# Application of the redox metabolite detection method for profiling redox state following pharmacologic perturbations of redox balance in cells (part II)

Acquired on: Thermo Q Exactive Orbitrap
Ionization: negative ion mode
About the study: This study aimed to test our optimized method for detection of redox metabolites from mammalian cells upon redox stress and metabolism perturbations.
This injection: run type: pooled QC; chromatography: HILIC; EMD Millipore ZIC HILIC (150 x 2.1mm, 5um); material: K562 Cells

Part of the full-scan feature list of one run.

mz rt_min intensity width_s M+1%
153.997 12.75 1.0e7 20 7
106.996 12.75 1.9e6 20 7
151.994 12.75 5.5e5 17 -
198.986 12.75 5.2e5 20 -
152.989 12.79 1.0e6 17 -
108.004 12.79 6.8e5 20 -
219.969 12.79 6.3e5 20 9
122.991 12.79 4.5e5 15 11
200.986 12.82 2.9e5 20 -
286.920 12.86 4.4e5 27 8
259.961 12.86 2.6e5 18 -
100.986 12.89 2.9e5 52 -
579.029 13.00 2.5e5 13 17
156.943 13.00 2.3e5 81 -
94.993 13.15 3.3e5 109 -
91.022 13.33 7.2e5 11 -
94.993 13.44 3.7e5 24 -
100.986 13.51 2.3e5 9 -
91.022 13.59 6.7e5 9 -
121.030 13.62 9.1e5 101 -
145.098 13.62 4.4e5 20 6
320.063 13.64 4.1e5 12 13
73.030 13.77 2.9e5 11 -
94.993 13.92 4.0e5 13 -
90.971 13.92 2.8e5 26 -
73.030 14.14 2.6e5 13 -
195.087 14.17 7.6e5 24 -
293.064 14.17 2.4e5 22 10
173.105 14.21 7.1e6 22 6
131.083 14.21 1.1e6 20 5
369.199 14.21 4.7e5 14 14
94.993 14.24 4.6e5 24 -
235.079 14.24 2.4e5 25 7
235.122 14.28 2.4e5 85 -
91.022 14.39 7.6e5 37 -
90.971 14.43 2.7e5 15 -
94.993 14.54 4.9e5 11 -
73.030 14.54 2.8e5 11 -
100.986 14.65 2.3e5 44 -
91.022 14.72 6.8e5 11 -
94.993 15.01 5.4e5 11 -
91.022 15.05 7.0e5 35 -
90.971 15.23 3.0e5 68 -
100.986 15.34 2.5e5 39 -
94.981 15.45 7.4e5 70 -
121.030 15.45 6.7e5 18 -
91.022 15.59 7.2e5 33 -
73.030 15.59 3.7e5 20 -
121.030 15.74 5.4e5 20 -
94.993 15.78 6.7e5 13 -
96.970 15.81 4.2e5 53 -
73.030 16.03 3.5e5 28 -
94.993 16.25 7.3e5 15 -
121.030 16.25 4.9e5 24 -
91.022 16.29 7.1e5 13 -
96.970 16.40 3.4e5 26 -
73.030 16.40 3.4e5 9 -
91.022 16.51 7.3e5 15 -
94.981 16.51 6.5e5 31 -
73.030 16.51 3.6e5 15 -
90.971 16.62 2.7e5 11 -
94.993 16.73 8.3e5 26 -
100.986 16.73 2.3e5 66 -
96.970 16.76 3.5e5 42 -
94.993 16.91 8.4e5 11 -
121.030 16.91 4.7e5 31 -
90.971 16.95 2.8e5 26 -
94.981 17.09 6.4e5 20 -
120.972 17.20 2.9e5 70 -
94.993 17.24 9.5e5 20 -
73.030 17.27 3.3e5 26 -
90.971 17.57 2.9e5 22 -
172.971 17.57 2.5e5 265 -
96.970 17.60 2.7e5 55 -
73.030 17.64 3.4e5 11 -
100.986 17.82 2.4e5 15 -
120.972 17.86 2.9e5 33 -
73.030 17.89 3.2e5 13 -
94.993 17.97 9.9e5 61 -
91.022 18.00 7.2e5 59 -
94.981 18.04 6.0e5 31 -
90.971 18.19 2.5e5 18 -
120.972 18.26 2.8e5 15 -
100.986 18.30 3.2e5 20 -
121.030 18.33 3.8e5 118 -
96.970 18.48 2.5e5 22 -
122.968 18.62 2.7e5 11 -
94.993 18.66 1.0e6 24 -
94.993 18.77 9.4e5 11 -
94.981 18.77 5.6e5 13 -
120.972 18.81 4.1e5 18 -
372.894 18.84 2.7e5 13 -
306.922 18.84 2.4e5 15 -
166.958 18.88 3.6e5 9 -
91.022 18.99 8.5e5 83 -
140.978 19.02 1.4e6 13 -
546.825 19.02 4.4e5 33 -
685.779 19.02 3.0e5 23 19
791.744 19.02 2.3e5 22 -
347.886 19.04 9.7e5 29 -
100.986 19.06 7.8e6 22 -
334.897 19.06 2.6e6 27 -
166.957 19.06 1.7e6 11 2
184.968 19.06 8.3e5 22 -
144.976 19.06 7.2e5 24 -
73.030 19.06 4.7e5 41 -
115.077 19.06 3.4e5 355 -
80.012 19.06 2.7e5 22 -
122.968 19.10 8.1e6 20 1
188.939 19.10 7.6e6 20 2
162.960 19.10 3.8e6 20 1
294.904 19.10 3.0e6 23 4
400.869 19.10 2.9e6 29 -
140.978 19.10 1.7e6 7 -
206.950 19.10 1.4e6 20 -
612.799 19.10 1.0e6 29 -
824.729 19.10 6.9e5 28 -
143.108 19.10 6.2e5 219 -
559.816 19.10 3.8e5 24 -
665.781 19.10 3.8e5 23 16
579.812 19.10 3.2e5 24 -
738.760 19.10 2.4e5 24 -
268.924 19.12 5.9e5 21 -
228.932 19.13 6.1e6 19 -
440.861 19.13 1.1e6 31 6
367.883 19.13 9.2e5 28 -
506.833 19.13 6.8e5 33 8
930.694 19.13 5.6e5 24 15
312.914 19.13 4.6e5 23 7
718.764 19.13 4.5e5 28 -
632.795 19.13 3.9e5 24 -
94.981 19.21 7.1e5 52 -
94.993 19.28 8.4e5 7 -
143.108 19.28 5.4e5 39 -
266.929 19.46 3.1e5 55 -
94.993 19.50 9.2e5 15 -
310.878 19.61 2.4e5 12 4
244.906 19.63 3.5e5 12 -
204.913 19.64 5.5e5 18 -
73.029 19.68 3.8e5 24 -
260.880 19.68 3.2e5 19 -
116.960 19.75 3.2e6 9 -
342.826 19.75 2.5e5 32 -
94.981 19.79 6.2e5 13 -
118.958 19.82 3.3e5 11 -
138.942 19.86 3.9e5 22 -
220.887 19.88 8.7e5 32 -
358.800 19.88 4.2e5 23 -
336.818 19.88 2.3e5 16 -
160.950 19.90 1.5e6 22 2
236.861 19.90 1.4e6 20 3
276.854 19.90 5.0e5 26 3
292.828 19.90 4.6e5 17 -
154.916 19.90 4.4e5 22 -
198.905 19.90 4.3e5 22 -
374.774 19.90 3.2e5 16 6
414.767 19.90 2.6e5 20 6
72.970 19.93 1.4e6 24 -
143.108 19.93 5.2e5 55 -
94.993 19.97 9.0e5 11 -
235.122 19.97 3.3e5 38 14
91.022 20.08 7.6e5 33 -
138.942 20.08 3.3e5 22 -
94.981 20.15 5.7e5 24 -
94.993 20.37 1.1e6 15 -
120.972 20.44 3.4e5 11 -
121.030 20.55 3.7e5 26 -
73.029 20.66 3.6e5 15 -
121.030 20.74 3.4e5 13 -
120.972 20.88 3.2e5 13 -
